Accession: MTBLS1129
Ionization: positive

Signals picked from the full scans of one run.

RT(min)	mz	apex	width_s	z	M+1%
2.93	448.725	8.4e3	2	-	-
2.93	331.651	7.6e3	2	2	41
2.93	895.443	6.8e3	2	1	41
2.93	470.258	6.4e3	2	-	-
2.93	494.275	6.1e3	2	-	-
2.93	467.199	6.0e3	2	2	56
2.93	428.231	5.7e3	2	2	81
2.93	317.127	4.6e3	2	3	41
2.93	304.211	4.5e3	2	-	-
2.93	394.860	4.2e3	2	-	-
2.93	368.176	4.0e3	2	2	50
2.93	533.782	3.8e3	2	-	-
2.93	757.395	3.8e3	3	-	-
2.93	643.753	3.6e3	2	-	-
2.93	471.259	2.5e4	3	-	-
2.93	564.320	1.8e4	2	2	45
2.93	407.142	1.4e4	2	1	13
2.93	716.373	1.1e4	2	2	83
2.93	627.673	1.1e4	2	3	99
2.93	775.329	9.6e3	2	1	31
2.93	640.335	7.0e3	3	-	-
2.93	490.570	6.6e3	2	3	72
2.93	471.762	6.4e3	3	-	-
2.93	299.150	5.7e3	2	3	62
2.93	640.135	5.6e3	2	-	-
2.93	404.211	5.2e3	3	-	-
2.93	533.617	4.1e3	2	-	-
2.93	389.196	3.7e3	2	3	69
2.94	541.286	4.7e3	2	-	-
2.94	591.281	4.5e3	2	1	60
2.94	661.319	4.2e3	3	2	68
2.94	605.354	3.6e3	2	-	-
2.95	610.845	3.0e4	2	2	61
2.95	514.803	1.8e4	2	2	52
2.95	441.271	8.6e3	2	2	54
2.95	622.334	4.9e3	3	-	-
2.95	528.788	4.2e3	3	2	65
2.95	460.861	3.0e4	2	3	68
2.95	345.897	2.1e4	2	2	27
2.95	578.285	1.6e4	4	3	98
2.95	346.149	1.6e4	2	-	-
2.95	690.785	1.2e4	2	2	71
2.95	598.778	1.2e4	2	2	60
2.95	442.537	1.0e4	2	3	70
2.95	412.885	8.5e3	3	3	71
2.95	626.801	7.1e3	2	-	-
2.95	434.721	6.8e3	3	-	-
2.95	473.510	6.7e3	2	3	72
2.95	682.801	6.5e3	2	2	85
2.95	618.826	6.3e3	3	2	74
2.95	443.453	5.3e3	2	2	48
2.95	627.310	5.1e3	3	-	-
2.95	455.536	5.0e3	2	3	80
2.95	709.756	4.8e3	2	2	73
2.95	411.836	4.2e3	2	3	71
2.95	701.768	3.6e3	2	-	-
2.96	448.429	6.7e3	2	-	-
2.96	562.790	4.5e3	3	-	-
2.96	516.736	4.3e3	2	-	-
2.96	535.707	4.0e3	2	-	-
2.96	563.282	4.0e3	3	-	-
2.96	443.705	3.9e3	3	-	-
2.96	683.817	5.0e3	2	-	-
2.97	438.483	4.1e3	3	-	-
2.97	571.327	1.8e4	2	3	74
2.97	564.358	1.8e4	2	1	22
2.97	569.310	1.1e4	2	-	-
2.97	856.478	5.6e3	3	2	101
2.97	606.848	4.9e3	2	2	55
2.97	583.972	4.7e3	2	3	123
2.97	689.133	4.2e3	2	2	44
2.98	381.846	1.5e4	2	3	63
2.98	884.515	1.0e4	2	-	-
2.98	442.762	7.8e3	3	-	-
2.98	906.500	7.2e3	2	1	41
2.98	461.738	6.7e3	2	-	-
2.98	572.265	5.0e3	1	2	69
2.98	308.162	4.2e3	2	-	-
2.98	648.331	4.2e3	3	2	77
2.98	377.185	1.5e4	2	1	20
2.98	472.719	5.2e3	2	-	-
2.98	928.470	5.1e3	2	-	-
2.98	464.161	4.6e3	2	-	-
2.99	463.164	2.8e4	2	-	-
2.99	624.617	2.6e4	2	3	108
2.99	917.446	2.3e4	2	2	102
2.99	523.932	1.5e4	3	3	88
2.99	375.376	1.3e4	2	-	-
2.99	465.162	1.0e4	2	1	18
2.99	469.468	8.7e3	2	-	-
2.99	478.453	7.7e3	2	-	-
2.99	619.627	7.2e3	3	3	75
2.99	464.973	7.2e3	2	2	46
2.99	637.267	6.8e3	2	3	109
2.99	375.576	6.8e3	3	-	-
2.99	607.784	6.1e3	2	2	60
2.99	464.720	5.9e3	2	-	-
2.99	936.421	5.8e3	2	2	102
2.99	390.217	4.3e3	2	2	42
3.00	405.525	2.4e4	2	3	64
